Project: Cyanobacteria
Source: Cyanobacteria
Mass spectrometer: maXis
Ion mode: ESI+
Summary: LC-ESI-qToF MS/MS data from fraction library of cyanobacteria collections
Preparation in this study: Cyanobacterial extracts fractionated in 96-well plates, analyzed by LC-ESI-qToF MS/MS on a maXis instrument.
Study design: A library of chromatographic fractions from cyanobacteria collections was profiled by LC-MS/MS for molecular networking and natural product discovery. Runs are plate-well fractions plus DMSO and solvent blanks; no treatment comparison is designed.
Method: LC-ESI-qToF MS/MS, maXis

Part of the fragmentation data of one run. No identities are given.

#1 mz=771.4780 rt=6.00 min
major, > 25 %: [771.485]
minor, ≤ 25 %: [112.022 187.139 197.113 220.129 226.950 232.077 243.132 263.162 282.066 297.143 311.202 328.113 334.132 415.257 427.150 437.121 437.986 440.046 470.229 483.217 498.004 498.912 501.298 535.282 560.279 564.172 567.954 569.950 571.957 576.386 658.280 761.086 767.482 768.472 769.471]

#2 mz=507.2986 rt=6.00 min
major, > 25 %: [507.301]
minor, ≤ 25 %: [119.087 121.100 151.073 153.064 163.111 166.103 188.052 199.119 201.089 236.121 242.208 251.230 254.143 285.244 286.182 311.206 311.245 343.290 344.942 371.151 372.164 381.664 434.155 452.317 453.248 457.270 458.138 463.200 470.182 486.806 488.292 488.419 504.287 505.316 505.392]

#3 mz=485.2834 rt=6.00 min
major, > 25 %: [442.193 485.288]
minor, ≤ 25 %: [113.022 133.082 140.051 165.089 178.122 178.973 189.055 217.104 223.124 233.139 275.121 299.236 324.138 365.138 371.166 383.154 393.141 401.160 401.730 404.275 419.170 421.193 422.147 424.185 428.200 433.235 447.244 454.308 459.468 465.168 474.290 475.301 482.342 482.775]

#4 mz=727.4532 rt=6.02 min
major, > 25 %: [727.456]
minor, ≤ 25 %: [138.059 147.076 149.190 195.070 213.123 215.769 249.145 267.161 288.152 303.201 322.177 323.155 331.184 337.278 389.197 401.316 448.212 451.272 507.143 518.200 531.972 539.097 544.782 556.442 564.224 569.940 573.108 573.933 596.302 614.651 639.377 650.481 656.774 713.336 724.370]

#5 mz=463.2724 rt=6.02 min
major, > 25 %: [463.277]
minor, ≤ 25 %: [177.114 181.123 182.059 199.127 208.072 216.070 228.128 244.163 244.969 255.150 265.167 278.126 311.199 315.190 327.155 349.146 352.075 359.221 365.350 370.051 383.190 389.071 389.213 390.219 395.231 416.085 428.222 430.199 433.719 440.255 443.887 446.726 460.061 460.264 461.283]

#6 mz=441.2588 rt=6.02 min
major, > 25 %: [441.262]
minor, ≤ 25 %: [131.051 140.054 144.086 154.084 170.090 237.128 237.180 247.120 251.113 264.112 266.189 283.160 288.926 296.217 306.147 315.179 343.251 347.846 348.117 367.445 371.154 378.166 396.982 397.200 401.160 409.333 410.747 417.076 422.078 426.032 429.271 431.790 438.332 439.150 439.272]

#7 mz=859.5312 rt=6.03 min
major, > 25 %: [859.538]
minor, ≤ 25 %: [123.039 160.113 177.109 226.954 232.083 288.145 291.167 305.145 311.146 314.215 315.186 321.199 353.091 408.210 434.225 461.202 464.237 480.238 489.207 514.258 515.307 533.980 534.224 558.326 567.944 582.273 596.322 613.211 640.278 673.088 692.773 790.530 791.773 848.924 857.796]

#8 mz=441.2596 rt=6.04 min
major, > 25 %: [441.264]
minor, ≤ 25 %: [133.082 140.056 152.109 155.099 157.170 165.074 173.138 175.078 177.095 190.127 194.119 209.117 219.102 221.140 224.102 235.146 254.138 260.126 265.167 305.064 327.151 359.126 360.928 367.193 371.164 372.160 381.027 382.691 399.221 405.212 419.750 422.204 438.264 439.160]

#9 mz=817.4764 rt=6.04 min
major, > 25 %: [815.510 817.486]
minor, ≤ 25 %: [118.075 127.058 149.030 201.103 241.131 254.092 257.086 266.131 277.161 303.152 375.193 386.207 410.300 426.205 431.021 437.212 446.019 455.136 463.247 464.194 479.261 534.371 564.820 569.940 588.745 680.393 700.460 701.439 704.360 710.463 720.695 747.438 781.202 814.458]

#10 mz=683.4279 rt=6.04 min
major, > 25 %: [683.432]
minor, ≤ 25 %: [97.012 153.063 161.091 166.067 185.151 252.192 269.198 272.131 292.233 315.217 327.155 339.119 352.273 359.217 377.245 404.231 410.227 418.218 419.216 420.219 430.885 440.029 446.764 514.953 535.360 536.438 549.324 556.226 618.094 656.631 679.039 679.345 680.294 680.855 681.433]

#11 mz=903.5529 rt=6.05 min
major, > 25 %: [903.557]
minor, ≤ 25 %: [173.101 184.076 227.047 239.124 282.136 290.966 312.140 352.191 365.148 380.169 382.162 385.187 386.051 440.267 463.200 488.366 513.175 524.708 525.360 534.346 558.331 559.422 560.868 571.943 572.965 577.399 583.359 632.777 813.280 877.999 898.992 899.625 900.365 901.584 901.817]

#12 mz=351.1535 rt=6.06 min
major, > 25 %: [351.155]
minor, ≤ 25 %: [112.020 123.013 126.892 162.976 163.111 217.101 247.984 272.956 273.996 277.088 277.211 284.246 289.173 291.102 319.116 321.902 322.324 347.159 348.336 349.188]

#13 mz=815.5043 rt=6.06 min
major, > 25 %: [815.512]
minor, ≤ 25 %: [189.093 199.085 213.108 270.119 274.092 301.174 335.136 341.156 374.301 375.207 394.709 396.288 457.245 570.339 573.944 587.746 649.319 655.439 692.228 700.419 704.328 729.419 746.449 747.461 756.935 758.475 771.459 788.405 797.731 798.934 799.266 805.586 808.164 811.521 813.506]

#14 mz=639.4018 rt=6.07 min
major, > 25 %: [639.408]
minor, ≤ 25 %: [113.024 159.125 166.049 168.051 178.010 205.188 211.082 282.163 287.146 300.180 352.138 371.163 373.139 375.195 386.227 398.017 422.204 437.187 443.254 497.304 523.118 560.322 563.095 565.255 571.944 580.776 583.210 591.235 593.414 595.375 600.611 606.228 621.766 629.312 636.355]

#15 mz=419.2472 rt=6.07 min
major, > 25 %: [419.251]
minor, ≤ 25 %: [117.067 126.105 167.066 168.102 175.969 178.066 180.069 185.146 205.014 207.071 208.209 218.067 219.111 220.939 222.098 225.138 234.143 239.195 247.145 248.119 264.167 298.156 311.153 331.166 352.176 368.904 388.230 391.359 402.680 404.239 408.255 416.237 416.743 417.231 417.321]

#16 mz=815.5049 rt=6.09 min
major, > 25 %: [815.513]
minor, ≤ 25 %: [178.117 203.107 207.208 226.953 243.940 250.130 257.140 291.176 303.121 332.235 340.161 373.209 379.327 457.245 491.374 495.074 554.228 561.138 599.319 599.748 629.402 695.352 703.441 720.856 734.934 737.828 746.459 751.045 761.201 765.363 796.821 803.483 811.558 812.554 813.499]

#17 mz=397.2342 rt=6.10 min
major, > 25 %: [397.237]
minor, ≤ 25 %: [121.063 122.103 135.082 143.082 155.076 170.092 180.090 209.124 224.115 234.155 236.111 250.130 253.154 267.167 280.134 289.190 295.109 296.282 297.057 302.148 311.202 330.674 332.119 335.129 368.173 373.082 373.839 388.742 394.234 395.236]

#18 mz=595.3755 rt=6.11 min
major, > 25 %: [595.378]
minor, ≤ 25 %: [142.122 171.062 206.087 215.097 224.112 233.094 238.094 243.132 259.001 260.069 260.913 293.241 310.196 317.228 334.244 350.214 372.067 373.012 377.140 383.229 415.127 419.342 431.335 439.391 487.232 500.861 506.161 509.273 529.821 546.287 550.356 558.288 558.340 565.975 592.387]

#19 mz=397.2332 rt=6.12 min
major, > 25 %: [394.235 397.237]
minor, ≤ 25 %: [121.065 165.030 168.043 177.016 178.114 194.101 211.140 212.104 214.114 228.916 230.168 240.881 242.180 261.103 282.835 294.111 295.153 296.165 301.144 329.079 343.188 345.186 355.046 357.127 358.150 359.221 375.187 382.936 393.255 394.728 395.226 395.711]

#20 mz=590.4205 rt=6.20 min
major, > 25 %: [121.063 133.084 136.074 229.124 243.132 247.205 255.009 301.137 335.242 351.164 452.820 466.336 483.706 521.335 573.345 573.404 574.401 575.430 576.806 587.359 588.329 590.425]
minor, ≤ 25 %: [130.080 181.991 194.115 242.109 257.156 291.237 292.148 325.177 457.231 469.107 485.253 546.818 583.882 588.485]

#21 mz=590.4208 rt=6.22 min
major, > 25 %: [573.394 590.426]
minor, ≤ 25 %: [109.098 133.084 145.098 177.111 191.083 191.105 209.979 215.094 218.078 247.198 256.270 297.167 318.214 320.173 324.188 329.899 339.079 346.196 348.291 350.195 352.848 357.198 384.063 486.595 487.263 487.355 530.298 538.219 555.306 574.391 587.273 587.365 588.262 588.803]

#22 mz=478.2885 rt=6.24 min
major, > 25 %: [478.291]
minor, ≤ 25 %: [105.066 109.096 120.077 131.087 150.091 160.108 165.089 187.147 190.003 191.961 195.120 207.983 217.074 231.132 244.135 246.136 256.981 262.146 265.064 266.085 287.166 309.177 310.276 331.188 336.165 339.240 343.059 411.167 414.211 416.196 419.276 438.782 439.103 441.263 441.764]

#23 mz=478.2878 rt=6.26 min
major, > 25 %: [478.292]
minor, ≤ 25 %: [79.921 105.072 108.082 119.085 130.073 139.102 143.089 149.018 152.065 168.138 195.012 195.118 208.118 218.089 256.991 258.988 259.995 260.981 261.184 262.103 262.262 273.140 279.043 306.182 348.180 360.242 367.273 378.300 391.761 396.289 396.340 397.316 399.416 418.274 442.400]

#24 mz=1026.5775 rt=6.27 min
major, > 25 %: [478.292 1026.587]
minor, ≤ 25 %: [136.967 311.192 397.299 402.062 405.064 412.261 421.224 447.075 448.056 449.057 451.196 478.012 479.294 481.312 483.037 484.051 485.044 487.035 488.046 495.989 496.985 528.279 530.001 545.311 566.956 567.947 569.952 571.955 587.360 622.397 769.261 881.098 990.357 1021.525]

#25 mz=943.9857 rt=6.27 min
major, > 25 %: [447.066 478.292 479.296 943.986]
minor, ≤ 25 %: [188.041 207.140 208.008 215.141 220.942 309.201 337.191 355.163 372.394 389.107 396.280 410.139 419.276 448.081 450.065 451.054 451.103 480.307 483.044 485.036 486.047 487.040 488.032 507.313 536.628 543.055 674.075 695.678 711.259 714.809 804.863 820.003]

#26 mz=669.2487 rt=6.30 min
major, > 25 %: [554.245 567.219 582.247 669.254]
minor, ≤ 25 %: [130.050 188.050 189.055 224.151 270.146 324.246 353.199 464.233 504.218 512.239 517.223 533.212 537.258 538.247 540.226 549.224 550.223 551.224 553.245 555.251 565.237 568.222 569.223 581.246 583.249 584.254 595.210 596.207 603.282 609.240 610.238 622.864]

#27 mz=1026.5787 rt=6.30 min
major, > 25 %: [560.328 561.326 1026.589]
minor, ≤ 25 %: [221.075 226.950 227.141 297.115 350.933 407.109 432.200 447.064 461.065 473.177 475.149 483.036 485.040 489.454 493.990 496.293 518.885 551.281 560.397 562.118 562.340 563.284 564.356 565.948 567.948 569.949 713.209 739.224 753.097 784.504 896.101 941.504 962.140]

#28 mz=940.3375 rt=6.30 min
major, > 25 %: [447.068 449.064 483.045 485.042]
minor, ≤ 25 %: [448.069 450.066 478.291 479.295 484.047 486.042]

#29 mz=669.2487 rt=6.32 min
major, > 25 %: [553.242 582.248 669.255]
minor, ≤ 25 %: [333.972 438.266 446.957 495.225 504.209 508.202 512.237 518.195 519.192 523.231 526.252 533.223 537.240 538.243 539.228 540.234 549.216 550.211 551.224 554.249 555.247 556.250 565.242 566.240 567.221 568.227 569.241 582.187 583.250 584.249 594.215 609.225 667.239]

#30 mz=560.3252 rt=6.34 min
major, > 25 %: [560.330]
minor, ≤ 25 %: [128.065 188.049 206.998 221.088 258.131 290.171 291.171 293.146 294.176 311.159 328.694 371.234 379.177 388.126 390.221 391.223 420.211 440.226 447.071 449.057 457.300 458.305 483.044 484.051 485.041 488.270 489.280 503.311 504.317 505.334 508.099 519.483 524.029 557.828 558.313]

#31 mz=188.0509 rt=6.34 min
major, > 25 %: [173.027 188.053]
minor, ≤ 25 %: [77.086 103.056 115.052 117.102 118.968 130.064 135.094 142.018 145.929 147.023 147.088 149.105 151.117 154.067 155.064 160.085 174.029 186.040 186.103]

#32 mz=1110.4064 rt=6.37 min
major, > 25 %: [648.362 649.365]
minor, ≤ 25 %: [650.366]

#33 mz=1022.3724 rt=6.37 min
major, > 25 %: [560.329 561.330]
minor, ≤ 25 %: [558.312 562.337 564.355]

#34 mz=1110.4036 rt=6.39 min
major, > 25 %: [648.361 649.365]
minor, ≤ 25 %: [650.365]

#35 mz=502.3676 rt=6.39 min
major, > 25 %: [63.932 108.982 109.038 110.059 125.068 133.090 134.099 147.977 155.071 177.123 188.052 192.108 198.087 219.095 222.916 244.108 256.155 271.112 286.909 335.258 359.208 360.213 373.736 380.165 397.157 410.272 424.190 433.193 447.252 472.874 485.349 488.710 502.375]
minor, ≤ 25 %: [219.047 486.345 487.345]

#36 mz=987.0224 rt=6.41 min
major, > 25 %: [389.108 415.056 447.066 483.038 487.001 488.004 489.005 490.006 491.004]
minor, ≤ 25 %: [202.060 240.045 281.019 282.015 309.013 311.006 311.044 357.070 390.111 391.101 400.030 401.034 403.034 417.044 425.087 427.080 448.070 485.037 486.049 491.999 493.003 525.980 526.994 528.983 530.985 534.343 985.030]

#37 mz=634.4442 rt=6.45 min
major, > 25 %: [83.878 114.091 129.070 171.090 173.078 177.106 238.042 245.989 285.113 294.224 297.102 319.219 327.234 329.329 347.163 362.313 374.960 379.157 399.110 433.243 433.728 450.072 450.182 481.346 494.273 529.139 531.619 532.321 573.204 581.380 624.320 626.221 631.340 631.401 631.801 634.450]

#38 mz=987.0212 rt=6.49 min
major, > 25 %: [188.052 415.051 487.003 489.003 491.000]
minor, ≤ 25 %: [202.055 208.957 227.924 278.162 283.012 308.975 310.999 322.306 353.128 389.106 390.119 391.095 400.031 401.035 402.025 403.029 425.086 427.082 435.059 446.137 451.029 488.007 490.006 492.001 522.966 524.973 526.958 527.986 983.654 984.646 985.033]

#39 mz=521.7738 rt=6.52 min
major, > 25 %: [520.244 521.776]
minor, ≤ 25 %: [133.084 160.920 184.078 203.163 216.960 222.824 254.079 275.111 316.194 339.200 341.145 353.679 362.684 367.662 376.654 397.172 411.179 433.201 442.216 448.288 463.260 480.482 483.043 483.193 485.040 486.265 486.749 489.009 492.037 492.297 507.506 510.015 516.281 519.014]

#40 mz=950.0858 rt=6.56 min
major, > 25 %: [447.065 449.065 483.043 485.040 486.043 487.038]
minor, ≤ 25 %: [448.071 450.067 451.060 452.062 484.045 488.037 489.035]
